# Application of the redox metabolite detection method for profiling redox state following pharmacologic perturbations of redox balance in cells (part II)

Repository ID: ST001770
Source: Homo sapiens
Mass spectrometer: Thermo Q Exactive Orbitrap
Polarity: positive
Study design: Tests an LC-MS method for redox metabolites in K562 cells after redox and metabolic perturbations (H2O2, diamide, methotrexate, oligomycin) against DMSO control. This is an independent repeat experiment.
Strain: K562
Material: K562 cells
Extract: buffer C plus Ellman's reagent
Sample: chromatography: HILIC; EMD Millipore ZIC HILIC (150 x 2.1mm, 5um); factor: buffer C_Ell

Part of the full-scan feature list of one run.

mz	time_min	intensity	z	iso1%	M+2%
122.096	4.41	1.7e5	-	-	-
90.547	4.41	1.5e5	-	-	-
90.055	4.45	4.4e5	-	-	-
512.140	4.45	2.5e5	-	-	-
115.063	4.52	3.2e5	-	-	-
103.625	4.52	1.2e5	-	-	-
813.972	4.55	4.2e5	-	-	-
409.182	4.55	2.9e5	-	-	-
130.061	4.55	2.9e5	-	-	-
350.986	4.59	2.9e5	-	-	-
220.030	4.59	2.8e5	-	-	-
143.081	4.59	1.9e5	-	-	-
73.617	4.59	1.8e5	-	-	-
90.108	4.59	1.6e5	-	-	-
72.044	4.59	1.6e5	-	-	-
413.777	4.62	9.7e5	-	-	-
89.997	4.62	4.5e5	-	-	-
103.751	4.62	2.2e5	-	-	-
103.500	4.66	8.5e5	-	-	-
221.115	4.66	7.5e5	-	-	-
380.963	4.66	7.0e5	-	-	-
414.058	4.66	6.5e5	-	-	-
90.055	4.66	5.3e5	-	-	-
98.023	4.66	4.4e5	-	-	-
89.995	4.66	3.9e5	-	-	-
447.213	4.66	2.4e5	-	-	-
215.139	4.69	5.1e5	-	-	-
227.084	4.73	4.8e5	-	-	-
174.058	4.73	3.7e5	-	-	-
512.140	4.73	3.5e5	-	-	-
180.076	4.73	3.1e5	-	-	-
125.071	4.73	2.4e5	-	-	-
263.120	4.73	2.3e5	-	-	-
91.053	4.73	2.2e5	-	-	-
229.154	4.77	8.1e5	-	-	-
394.016	4.77	4.6e5	-	-	-
319.019	4.77	3.9e5	-	-	-
138.066	4.77	3.3e5	-	-	-
400.972	4.77	3.0e5	-	-	-
88.278	4.77	2.0e5	-	-	-
121.065	4.77	1.7e5	-	-	-
176.121	4.77	1.3e5	-	-	-
118.065	4.80	9.7e5	-	-	-
91.054	4.80	7.0e5	-	-	-
426.205	4.80	6.5e5	-	-	-
107.049	4.80	6.3e5	-	-	-
289.055	4.80	6.3e5	-	-	-
353.098	4.80	6.1e5	-	-	-
128.101	4.80	4.5e5	-	-	-
190.086	4.80	3.5e5	-	-	-
168.011	4.80	2.6e5	-	-	-
251.000	4.80	2.0e5	-	-	-
167.083	4.84	1.0e6	-	-	-
120.076	4.84	6.7e5	-	-	-
121.078	4.84	6.7e5	-	-	-
88.076	4.84	4.4e5	-	-	-
375.098	4.84	3.4e5	-	-	-
200.091	4.84	3.4e5	-	-	-
111.081	4.84	3.0e5	-	-	-
120.073	4.84	2.1e5	-	-	-
119.073	4.84	2.0e5	-	-	-
79.054	4.84	2.0e5	-	-	-
143.154	4.84	1.8e5	-	-	-
440.267	4.84	1.8e5	-	-	-
143.081	4.84	1.7e5	-	-	-
404.217	4.84	1.6e5	-	-	-
308.117	4.84	1.1e5	-	-	-
86.060	4.87	6.6e5	-	-	-
138.102	4.87	3.6e5	-	-	-
706.536	4.87	2.7e5	-	-	-
790.621	4.87	2.2e5	-	-	-
594.029	4.87	2.1e5	-	-	-
140.079	4.87	1.9e5	-	-	-
746.567	4.87	1.7e5	-	-	-
128.070	4.87	1.5e5	-	-	-
84.507	4.87	1.1e5	-	-	-
744.553	4.87	9.7e4	-	-	-
144.138	4.87	9.2e4	-	-	-
290.123	4.91	6.5e5	-	-	-
276.143	4.91	5.8e5	-	-	-
703.573	4.91	3.5e5	1	56	-
814.630	4.91	2.6e5	-	-	-
126.022	4.91	2.2e5	-	-	-
172.097	4.91	1.9e5	-	-	-
255.097	4.91	1.6e5	-	-	-
84.509	4.91	1.6e5	-	-	-
446.980	4.91	1.6e5	-	-	-
772.618	4.91	1.6e5	-	-	-
447.973	4.91	1.4e5	-	-	-
475.952	4.91	1.3e5	-	-	-
808.582	4.91	1.3e5	-	-	-
182.048	4.91	1.3e5	-	-	-
174.076	4.91	1.2e5	-	-	-
532.439	4.91	1.2e5	-	-	-
459.974	4.91	1.2e5	-	-	-
179.106	4.91	1.1e5	-	-	-
344.227	4.91	7.2e4	-	-	-
731.604	4.91	6.4e4	-	-	-
732.552	4.94	8.2e5	1	52	-
746.604	4.94	6.3e5	1	45	-
758.567	4.94	4.9e5	-	-	-
395.126	4.94	3.1e5	-	-	-
491.982	4.94	2.9e5	-	-	-
813.682	4.94	2.7e5	-	-	-
345.086	4.94	2.7e5	-	-	-
90.548	4.94	2.5e5	-	-	-
139.123	4.94	2.5e5	-	-	-
448.362	4.94	1.9e5	-	-	-
774.634	4.94	1.8e5	-	-	-
210.196	4.94	1.7e5	-	-	-
381.110	4.94	1.6e5	-	-	-
302.123	4.94	1.4e5	-	-	-
450.932	4.94	1.3e5	-	-	-
774.597	4.94	1.1e5	-	-	-
747.571	4.94	1.1e5	-	-	-
417.995	4.94	1.0e5	-	-	-
272.112	4.94	9.6e4	-	-	-
170.081	4.94	9.4e4	-	-	-
241.106	4.94	9.1e4	-	-	-
335.014	4.94	7.7e4	-	-	-
217.118	4.94	7.4e4	-	-	-
155.106	4.94	5.8e4	-	-	-
789.618	4.98	5.4e5	-	-	-
436.931	4.98	4.0e5	-	-	-
313.175	4.98	1.7e5	-	-	-
444.031	4.98	1.5e5	-	-	-
474.009	4.98	1.0e5	-	-	-
460.269	4.98	9.7e4	-	-	-
158.096	4.98	8.8e4	-	-	-
441.187	4.98	5.9e4	-	-	-
144.065	5.01	5.3e5	-	-	-
200.175	5.01	4.4e5	-	-	-
139.098	5.01	2.1e5	-	-	-
90.546	5.01	2.1e5	-	-	-
759.571	5.01	2.0e5	-	-	-
157.133	5.01	1.6e5	-	-	-
218.102	5.01	1.6e5	-	-	-
156.065	5.01	1.3e5	-	-	-
339.026	5.01	9.4e4	-	-	-
142.086	5.01	8.5e4	-	-	-
304.247	5.01	8.2e4	-	-	-
383.217	5.01	8.1e4	-	-	-
482.404	5.01	6.5e4	-	-	-
365.206	5.01	6.2e4	-	-	-
440.184	5.05	2.4e5	-	-	-
464.373	5.05	1.2e5	-	-	-
830.903	5.05	1.1e5	-	-	-
201.123	5.05	1.1e5	-	-	-
193.133	5.05	8.6e4	-	-	-
811.666	5.05	8.4e4	-	-	-
544.032	5.05	8.3e4	-	-	-
178.122	5.05	7.8e4	-	-	-
819.930	5.05	6.5e4	-	-	-
149.117	5.05	5.4e4	-	-	-
201.087	5.08	3.6e5	-	-	-
148.060	5.08	2.9e5	-	-	-
496.938	5.08	1.3e5	-	-	-
263.160	5.08	1.1e5	-	-	-
250.128	5.08	5.7e4	-	-	-
178.086	5.12	4.0e5	-	-	-
161.038	5.12	1.1e5	-	-	-
330.059	5.12	9.4e4	-	-	-
74.060	5.12	9.1e4	-	-	-
372.065	5.12	8.4e4	-	-	-
127.123	5.12	7.5e4	-	-	-
567.083	5.12	5.3e4	-	-	-
382.033	5.16	1.8e5	-	-	-
132.065	5.16	1.1e5	-	-	-
426.169	5.16	1.0e5	-	-	-
185.165	5.16	9.0e4	-	-	-
147.092	5.16	7.7e4	-	-	-
168.065	5.16	7.5e4	-	-	-
474.378	5.16	6.0e4	-	-	-
447.346	5.16	5.5e4	-	-	-
427.073	5.19	3.2e5	-	-	-
285.199	5.19	1.2e5	-	-	-
383.399	5.19	9.4e4	-	-	-
145.170	5.19	7.4e4	-	-	-
169.133	5.19	6.1e4	-	-	-
217.154	5.19	6.0e4	-	-	-
526.431	5.19	5.9e4	-	-	-
212.212	5.19	5.8e4	-	-	-
148.097	5.23	3.9e5	-	-	-
122.096	5.23	2.0e5	-	-	-
137.046	5.23	2.0e5	-	-	-
123.091	5.23	1.5e5	-	-	-
164.044	5.23	1.0e5	-	-	-
302.052	5.23	1.0e5	-	-	-
160.060	5.23	8.4e4	-	-	-
89.071	5.23	8.4e4	-	-	-
100.076	5.23	5.3e4	-	-	-
262.164	5.26	5.8e5	-	-	-
83.060	5.26	1.9e5	-	-	-
183.078	5.26	1.6e5	-	-	-
488.357	5.26	1.3e5	-	-	-
120.065	5.26	1.2e5	-	-	-
166.072	5.26	1.0e5	-	-	-
509.217	5.26	1.0e5	-	-	-
163.075	5.26	8.6e4	-	-	-
294.054	5.26	8.3e4	-	-	-
